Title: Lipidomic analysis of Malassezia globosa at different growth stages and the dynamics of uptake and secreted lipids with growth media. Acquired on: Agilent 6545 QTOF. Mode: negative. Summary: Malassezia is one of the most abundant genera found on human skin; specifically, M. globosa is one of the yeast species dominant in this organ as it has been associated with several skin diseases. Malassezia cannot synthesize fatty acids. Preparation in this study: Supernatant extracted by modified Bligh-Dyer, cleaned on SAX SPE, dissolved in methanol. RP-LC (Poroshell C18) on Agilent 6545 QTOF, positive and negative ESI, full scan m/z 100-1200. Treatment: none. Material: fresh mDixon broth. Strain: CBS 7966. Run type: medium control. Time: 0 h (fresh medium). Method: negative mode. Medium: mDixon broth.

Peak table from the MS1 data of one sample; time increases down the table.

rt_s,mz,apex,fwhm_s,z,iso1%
453,735.561,1.6e3,3,1,58
453,483.313,1.6e3,4,-,-
453,690.555,1.6e3,3,-,-
453,103.002,1.6e3,4,-,-
453,959.811,1.6e3,4,1,54
453,428.267,1.6e3,4,-,-
453,439.309,1.4e3,4,-,-
453,1332.004,1.3e3,3,1,52
453,711.489,1.3e3,4,-,-
453,337.184,1.3e3,2,-,-
453,653.517,1.3e3,3,-,-
453,189.022,1.2e3,4,-,-
453,755.095,1.1e3,3,-,-
453,498.312,1.1e3,5,-,-
453,589.449,1.1e3,4,-,-
453,353.215,1.1e3,4,-,-
453,458.278,2.9e3,4,-,-
453,442.304,2.9e3,4,-,-
453,463.326,2.6e3,5,1,37
453,429.266,2.5e3,5,-,-
453,147.008,2.5e3,4,-,-
453,449.311,2.5e3,4,1,43
453,397.259,2.3e3,4,-,-
453,366.251,2.2e3,3,-,-
453,465.342,2.1e3,5,1,44
453,665.518,2.1e3,3,1,41
453,190.019,2.0e3,4,-,-
453,396.265,2.0e3,5,-,-
453,718.567,1.9e3,3,-,-
453,453.294,1.7e3,3,-,-
453,470.315,1.6e3,4,-,-
453,384.251,1.5e3,5,-,-
453,489.279,1.5e3,6,-,-
453,421.279,1.5e3,4,-,-
453,453.269,1.4e3,3,-,-
453,482.316,1.4e3,4,-,-
453,497.333,1.3e3,4,-,-
453,458.304,1.3e3,5,-,-
453,586.493,1.2e3,4,-,-
453,472.313,1.1e3,6,-,-
453,763.570,1.1e3,3,-,-
453,431.263,1.1e3,5,-,-
453,123.012,1.1e3,4,-,-
453,901.770,1.1e3,4,1,66
453,751.564,1.0e3,2,-,-
453,473.311,2.2e3,5,-,-
453,470.264,2.1e3,4,-,-
453,459.274,1.9e3,5,-,-
453,444.268,1.4e3,5,-,-
453,981.862,1.2e3,3,-,-
453,703.497,1.2e3,3,-,-
453,417.267,1.1e3,2,-,-
453,498.273,1.0e3,4,-,-
454,132.923,1.7e3,7,-,-
454,435.295,1.6e3,5,-,-
454,452.330,3.0e3,6,-,-
454,669.581,2.4e3,4,1,60
454,423.349,1.3e3,3,-,-
454,726.647,1.2e3,6,-,-
454,565.380,1.1e3,7,-,-
454,382.178,1.1e3,5,-,-
455,115.920,2.1e3,6,-,-
455,487.322,1.3e3,5,-,-
455,299.027,1.1e3,3,-,-
455,700.518,1.9e3,3,1,72
455,236.105,1.1e3,7,-,-
456,223.029,2.3e3,4,-,-
456,635.152,1.6e3,3,1,66
456,109.041,1.5e3,2,-,-
456,417.323,2.8e3,3,1,41
456,297.048,1.8e3,3,-,-
456,681.157,1.4e3,2,1,62
457,149.008,1.1e3,2,-,-
458,174.007,1.7e3,4,-,-
459,172.830,1.5e3,4,-,-
459,486.313,3.1e3,4,-,-
459,130.000,2.6e3,4,-,-
459,202.019,3.2e3,5,-,-
459,203.016,3.1e3,4,-,-
459,201.022,1.7e3,4,-,-
459,247.024,1.5e3,5,-,-
459,233.010,1.4e3,2,-,-
459,132.014,1.2e3,2,-,-
460,175.003,2.5e3,4,-,-
460,157.016,2.2e3,5,-,-
460,156.013,1.4e3,1,-,-
461,104.997,1.1e3,5,-,-
462,116.025,1.3e3,5,-,-
462,440.270,2.3e3,6,-,-
462,223.029,2.2e3,5,-,-
462,339.201,2.8e3,7,-,-
462,239.060,2.1e3,6,-,-
462,269.251,1.6e3,2,-,-
462,563.508,1.3e3,4,1,47
462,483.280,1.2e3,4,-,-
463,451.327,2.3e3,4,1,40
463,293.179,2.0e3,6,1,34
463,410.329,1.3e3,5,-,-
463,484.278,1.8e3,6,-,-
463,417.324,2.9e3,5,1,35
